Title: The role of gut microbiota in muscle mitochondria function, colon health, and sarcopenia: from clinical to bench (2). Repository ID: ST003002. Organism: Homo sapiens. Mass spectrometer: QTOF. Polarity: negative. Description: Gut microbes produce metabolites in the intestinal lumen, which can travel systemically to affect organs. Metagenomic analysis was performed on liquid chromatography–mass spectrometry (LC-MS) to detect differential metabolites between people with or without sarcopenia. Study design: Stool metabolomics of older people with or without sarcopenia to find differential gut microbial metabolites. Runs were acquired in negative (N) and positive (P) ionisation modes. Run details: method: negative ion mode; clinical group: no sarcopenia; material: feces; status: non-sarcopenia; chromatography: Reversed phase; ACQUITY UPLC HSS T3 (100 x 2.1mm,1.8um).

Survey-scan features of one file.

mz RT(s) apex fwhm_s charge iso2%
471.271 434 5.5e2 4 - -
779.544 434 4.6e2 2 - -
474.246 434 4.1e2 3 - -
981.015 434 2.8e2 12 - -
449.252 434 8.5e2 4 - -
425.246 434 6.5e2 4 - -
447.227 434 3.4e2 2 - -
537.228 434 2.9e2 2 - -
399.220 435 6.9e2 6 - -
955.968 435 5.4e2 290 - -
493.293 436 4.0e2 56 - -
634.887 436 3.0e2 7 - -
182.930 436 3.7e2 18 - -
224.826 436 3.3e2 13 - -
185.118 436 2.9e2 4 - -
768.860 437 3.1e2 19 - -
269.176 437 2.3e2 4 - -
194.956 438 4.0e2 22 - -
311.222 438 3.0e2 5 - -
300.141 439 3.1e2 12 - -
203.832 439 3.1e2 5 - -
487.341 440 1.1e3 3 1 -
195.933 440 9.4e2 43 - -
157.090 440 2.6e2 3 - -
194.989 440 2.5e2 4 - -
119.947 441 5.1e2 62 - -
270.252 441 3.2e2 9 - -
554.347 441 4.2e2 2 - -
189.861 441 4.1e2 14 - -
473.217 441 3.9e2 2 - -
191.858 441 3.6e2 37 - -
135.895 441 3.4e2 3 - -
119.037 442 2.3e2 3 - -
313.237 442 1.1e3 3 - -
260.946 442 3.3e2 20 - -
247.892 443 4.5e2 7 - -
214.152 443 3.0e2 7 - -
173.013 443 3.8e2 38 - -
222.830 444 3.3e2 6 - -
101.002 444 4.0e2 9 - -
218.005 444 2.8e2 4 - -
243.842 445 3.6e2 3 - -
465.320 445 3.3e2 4 - -
281.248 445 3.3e2 9 - -
203.832 446 3.2e2 4 - -
240.924 446 2.9e2 10 - -
270.974 446 3.3e2 22 - -
209.903 447 5.4e2 4 - -
143.991 447 3.4e2 31 - -
195.769 449 3.6e2 3 - -
983.989 449 3.6e2 42 - -
474.246 450 5.2e2 2 - -
781.558 450 5.0e2 3 - -
395.188 451 3.4e2 3 - -
489.358 451 1.1e3 3 - -
783.575 453 1.1e3 3 - -
473.287 453 6.6e2 3 - -
554.122 453 5.4e2 2 - -
552.123 453 5.4e2 6 - -
197.963 453 3.6e2 6 - -
476.262 453 5.8e2 2 - -
634.888 454 3.2e2 8 - -
211.133 454 4.2e2 4 - -
650.865 454 2.6e2 4 - -
218.006 455 3.2e2 6 - -
169.159 455 6.6e2 45 - -
499.330 455 4.0e2 3 - -
770.860 455 3.6e2 4 - -
195.139 457 4.5e2 3 - -
201.834 457 2.9e2 4 - -
499.916 457 3.4e2 26 - -
511.272 458 4.1e2 3 - -
101.002 458 3.8e2 8 - -
509.221 459 9.5e2 3 - -
227.202 459 8.0e2 3 - -
524.170 459 4.6e2 3 - -
485.256 459 8.1e2 4 - -
801.527 459 5.1e2 2 - -
134.870 459 4.6e2 7 - -
547.256 459 4.0e2 3 - -
222.830 459 2.9e2 5 - -
571.178 460 5.8e2 4 - -
552.107 460 4.9e2 3 - -
529.186 460 4.1e2 2 - -
471.271 460 1.0e3 4 1 -
550.110 460 5.6e2 4 - -
550.231 460 4.5e2 3 - -
413.162 460 3.1e2 3 - -
277.769 461 3.7e2 6 - -
537.229 461 2.8e2 2 - -
173.013 463 4.0e2 21 - -
214.152 463 2.8e2 3 - -
194.956 463 3.4e2 2 - -
281.247 464 3.1e2 9 - -
364.938 464 2.7e2 5 - -
97.932 464 3.5e2 6 - -
197.766 464 3.1e2 5 - -
201.834 465 3.1e2 3 - -
499.330 465 6.9e2 3 1 -
193.815 465 3.1e2 7 - -
240.924 465 2.9e2 7 - -
134.869 466 3.8e2 7 - -
293.175 466 3.5e2 5 - -
243.790 467 5.1e2 88 - -
220.872 467 3.2e2 8 - -
176.837 467 4.5e2 18 - -
169.124 467 3.2e2 2 - -
215.165 468 1.0e3 3 - -
218.876 468 9.9e2 71 - -
494.362 468 8.2e2 3 - -
241.793 468 7.9e2 34 - -
211.000 468 4.7e2 101 - -
171.103 468 3.8e2 12 - -
469.255 468 3.3e2 2 - -
260.945 468 3.2e2 14 - -
423.229 468 9.2e2 3 - -
499.916 468 2.9e2 3 - -
241.216 469 4.1e2 2 - -
117.020 470 4.6e2 35 - -
101.002 471 3.8e2 26 - -
349.213 471 3.0e2 2 - -
143.991 471 4.1e2 17 - -
198.907 472 6.6e2 18 - -
417.263 473 4.1e2 2 - -
178.834 473 3.8e2 13 - -
160.935 473 3.4e2 8 - -
197.930 473 2.7e2 2 - -
497.292 474 4.1e2 12 - -
170.887 475 8.8e2 71 - -
201.025 475 7.7e2 75 - -
197.962 475 3.4e2 4 - -
193.816 475 2.9e2 3 - -
201.904 476 3.4e2 16 - -
650.865 476 3.2e2 7 - -
255.196 477 3.6e2 5 - -
455.238 477 3.5e2 10 - -
132.899 477 3.2e2 3 - -
473.217 477 4.2e2 3 - -
160.935 477 2.9e2 6 - -
515.303 478 4.6e2 4 - -
374.235 478 3.9e2 8 - -
173.013 478 3.2e2 5 - -
284.931 479 2.6e2 3 - -
311.223 479 2.4e2 3 - -
877.529 479 9.2e2 3 - -
496.219 479 5.1e2 4 - -
536.228 479 3.7e2 3 - -
520.263 479 3.7e2 2 - -
222.829 479 3.1e2 7 - -
145.865 480 4.7e2 92 - -
770.861 481 2.5e2 4 - -
450.261 481 1.0e3 4 - -
634.888 481 3.9e2 40 - -
983.990 481 3.6e2 11 - -
138.020 481 2.6e2 3 - -
493.292 482 4.0e2 41 - -
194.956 482 3.3e2 8 - -
281.248 482 3.6e2 12 - -
119.947 482 3.6e2 7 - -
279.767 482 2.9e2 4 - -
201.905 482 2.8e2 5 - -
244.199 483 3.9e2 17 - -
143.991 483 3.5e2 6 - -
194.928 483 3.2e2 6 - -
199.902 484 6.8e2 24 - -
183.175 484 5.5e2 32 - -
210.999 484 3.5e2 6 - -
178.834 485 2.9e2 12 - -
473.217 486 3.7e2 3 - -
98.957 486 2.7e2 4 - -
487.271 486 5.5e2 3 - -
160.935 486 3.8e2 13 - -
449.243 487 7.4e2 3 - -
552.125 487 6.4e2 3 - -
554.122 487 5.5e2 4 - -
132.900 487 5.2e2 11 - -
805.557 487 5.1e2 2 - -
573.194 487 4.1e2 3 - -
473.286 487 8.2e2 4 - -
454.279 487 4.6e2 2 - -
137.892 487 4.2e2 5 - -
315.253 488 4.5e2 2 - -
499.307 488 3.6e2 4 - -
496.219 489 5.0e2 4 - -
899.511 489 4.9e2 2 - -
536.229 489 4.3e2 3 - -
768.861 489 4.1e2 47 - -
558.209 489 3.1e2 2 - -
983.990 490 3.1e2 25 - -
520.263 490 5.0e2 2 - -
270.974 490 3.8e2 8 - -
145.865 491 3.2e2 10 - -
257.211 491 2.7e2 11 - -
199.902 492 6.3e2 7 - -
240.924 492 2.9e2 3 - -
737.394 492 5.6e2 2 - -
713.349 492 5.4e2 3 - -
740.368 492 4.7e2 2 - -
677.372 492 4.1e2 3 - -
198.907 493 4.5e2 5 - -
201.904 493 4.3e2 6 - -
176.837 493 3.6e2 6 - -
143.991 493 3.0e2 5 - -
247.892 494 4.1e2 5 - -
199.170 494 4.1e2 6 - -
119.947 494 3.8e2 5 - -
204.971 494 3.3e2 2 - -
259.815 494 3.9e2 5 - -
101.925 495 3.0e2 4 - -
487.271 496 4.9e2 4 - -
573.194 497 4.9e2 3 - -
770.861 497 3.0e2 8 - -
552.124 497 8.8e2 3 - -
473.287 497 8.0e2 5 - -
531.201 497 6.6e2 3 - -
511.233 497 4.6e2 3 - -
555.222 497 3.5e2 2 - -
884.516 497 3.2e2 2 - -
554.122 498 7.3e2 3 - -
576.187 498 6.2e2 2 - -
516.148 498 4.1e2 2 - -
137.892 499 8.3e2 8 - -
434.266 499 5.0e2 2 - -
204.971 499 2.9e2 4 - -
449.289 499 8.1e2 3 - -
496.293 499 3.1e2 4 - -
497.293 500 3.3e2 6 - -
117.019 500 3.3e2 5 - -
132.900 500 8.3e2 10 - -
770.861 500 2.6e2 3 - -
895.659 501 1.1e3 3 - -
534.303 501 8.8e2 4 1 -
534.266 501 7.1e2 4 - -
171.139 501 6.3e2 5 - -
556.285 501 3.4e2 3 - -
435.329 501 1.0e3 4 - -
315.253 501 8.0e2 4 - -
498.325 501 7.0e2 3 - -
535.265 501 4.4e2 3 - -
495.299 501 4.2e2 5 - -
597.175 501 4.2e2 4 - -
872.671 501 3.6e2 2 - -
519.342 501 3.1e2 3 - -
576.253 502 5.0e2 4 - -
599.173 502 4.7e2 3 - -
518.338 503 8.3e2 4 - -
494.294 503 7.0e2 6 - -
183.175 503 4.1e2 10 - -
650.865 504 3.5e2 18 - -
243.791 505 4.9e2 15 - -
257.819 505 6.3e2 17 - -
255.821 506 7.1e2 13 - -
216.880 506 9.9e2 40 - -
383.326 507 4.1e2 3 - -
284.931 507 3.3e2 12 - -
143.868 507 3.1e2 7 - -
270.974 507 3.1e2 4 - -
219.845 507 6.3e2 18 - -
172.884 508 4.5e2 30 - -
500.912 508 3.0e2 25 - -
255.232 509 1.0e3 4 - -
422.266 509 3.1e2 2 - -
552.202 509 8.3e2 4 1 -
279.767 509 3.1e2 7 - -
453.232 510 4.5e2 5 - -
102.924 510 2.8e2 10 - -
218.876 510 6.6e2 37 - -
247.892 510 4.4e2 46 - -
186.158 511 3.2e2 12 - -
241.180 511 1.1e3 18 - -
199.902 511 7.9e2 33 - -
176.837 511 3.4e2 10 - -
192.958 512 6.1e2 19 - -
198.907 512 4.4e2 15 - -
221.843 512 3.9e2 14 - -
515.303 513 6.8e2 6 - -
241.793 513 6.4e2 17 - -
195.933 513 5.6e2 17 - -
650.864 513 3.2e2 4 - -
277.769 513 3.2e2 8 - -
170.887 514 6.0e2 19 - -
557.319 514 4.0e2 2 - -
554.343 514 6.1e2 4 - -
201.905 514 4.9e2 15 - -
770.861 514 3.2e2 20 - -
270.974 515 3.0e2 5 - -
145.864 516 3.8e2 4 - -
211.946 516 9.6e2 15 - -
284.931 516 3.1e2 2 - -
174.967 516 2.7e2 3 - -
60.988 517 3.6e2 12 - -
143.991 517 3.5e2 18 - -
210.949 518 8.6e2 15 - -
415.280 518 6.4e2 3 - -
212.910 518 3.4e2 7 - -
102.923 518 2.9e2 6 - -
114.949 520 3.6e2 11 - -
243.840 520 3.1e2 3 - -
927.542 521 8.0e2 3 1 -
510.235 521 6.0e2 5 - -
159.939 521 4.0e2 30 - -
201.025 522 6.2e2 52 - -
534.279 522 5.2e2 4 - -
550.246 522 4.7e2 3 - -
210.999 522 4.5e2 46 - -
592.193 522 3.5e2 4 - -
650.865 522 3.3e2 8 - -
515.272 522 3.1e2 2 - -
194.988 522 2.9e2 4 - -
160.935 522 4.6e2 66 - -
197.190 522 4.6e2 39 - -
226.978 523 3.3e2 7 - -
243.790 523 3.7e2 31 - -
82.954 524 4.0e2 30 - -
192.958 524 3.8e2 27 - -
101.925 525 3.2e2 9 - -
612.258 526 1.1e3 5 - -
532.299 526 4.5e2 4 - -
409.343 526 4.3e2 3 - -
480.308 526 9.1e2 4 - -
455.246 526 8.3e2 6 - -
143.991 526 3.3e2 3 - -
119.947 526 2.8e2 3 - -
270.974 528 2.7e2 9 - -
373.273 529 3.2e2 2 - -
279.767 530 3.2e2 4 - -
255.821 530 4.0e2 18 - -
467.245 530 3.0e2 4 - -
194.989 530 2.9e2 12 - -
178.834 530 2.4e2 3 - -
225.926 531 9.6e2 37 - -
284.931 531 3.9e2 11 - -
211.946 532 7.0e2 20 - -
770.862 532 3.1e2 5 - -
60.988 532 3.0e2 5 - -
101.925 534 3.8e2 22 - -
198.907 534 3.2e2 10 - -
174.966 534 3.0e2 6 - -
983.989 535 3.6e2 44 - -
258.215 536 2.8e2 4 - -
210.949 536 7.5e2 22 - -
119.947 536 4.4e2 24 - -
195.933 537 4.2e2 23 - -
578.217 537 3.6e2 4 - -
172.884 538 3.8e2 3 - -
154.944 538 2.9e2 5 - -
185.154 538 4.5e2 4 - -
355.263 539 4.0e2 14 - -
243.195 541 4.9e2 4 - -
768.861 541 4.0e2 81 - -
770.861 542 3.6e2 12 - -
233.154 542 3.5e2 3 - -
255.196 542 4.7e2 66 - -
466.293 544 3.8e2 5 - -
293.211 545 6.6e2 3 - -
612.893 546 2.9e2 3 - -
198.907 547 3.4e2 7 - -
211.170 548 2.8e2 4 - -
500.912 548 3.1e2 31 - -
159.939 551 3.9e2 19 - -
201.802 551 3.0e2 9 - -
101.002 551 6.9e2 13 - -
204.970 552 3.9e2 12 - -
199.850 552 2.6e2 4 - -
154.943 553 4.2e2 7 - -
138.019 554 4.2e2 14 - -
101.925 555 4.4e2 45 - -
482.250 556 7.3e2 9 - -
119.947 556 3.6e2 8 - -
411.266 557 7.3e2 3 - -
460.266 557 5.1e2 2 - -
457.292 557 4.6e2 3 - -
218.876 557 3.1e2 6 - -
612.893 558 2.8e2 5 - -
462.297 559 6.5e2 6 - -
143.991 559 3.5e2 19 - -
626.274 560 7.1e2 5 - -
571.334 561 1.1e3 6 1 -
494.323 561 4.7e2 3 - -
544.315 562 5.7e2 5 - -
199.902 562 3.3e2 5 - -
204.970 563 3.4e2 13 - -
201.802 563 2.7e2 4 - -
297.242 564 4.3e2 6 - -
462.298 566 3.7e2 2 - -
210.950 566 3.3e2 6 - -
138.019 566 3.2e2 6 - -
612.894 567 2.8e2 9 - -
269.212 569 3.9e2 13 - -
194.989 569 3.5e2 24 - -
983.988 569 3.2e2 20 - -
143.991 570 3.3e2 3 - -
786.838 572 2.9e2 6 - -
201.906 573 7.7e2 79 - -
138.019 574 2.5e2 6 - -
477.284 575 8.2e2 3 - -
453.239 575 5.3e2 3 - -
281.248 575 2.9e2 5 - -
164.836 576 2.6e2 5 - -
269.211 578 3.5e2 4 - -
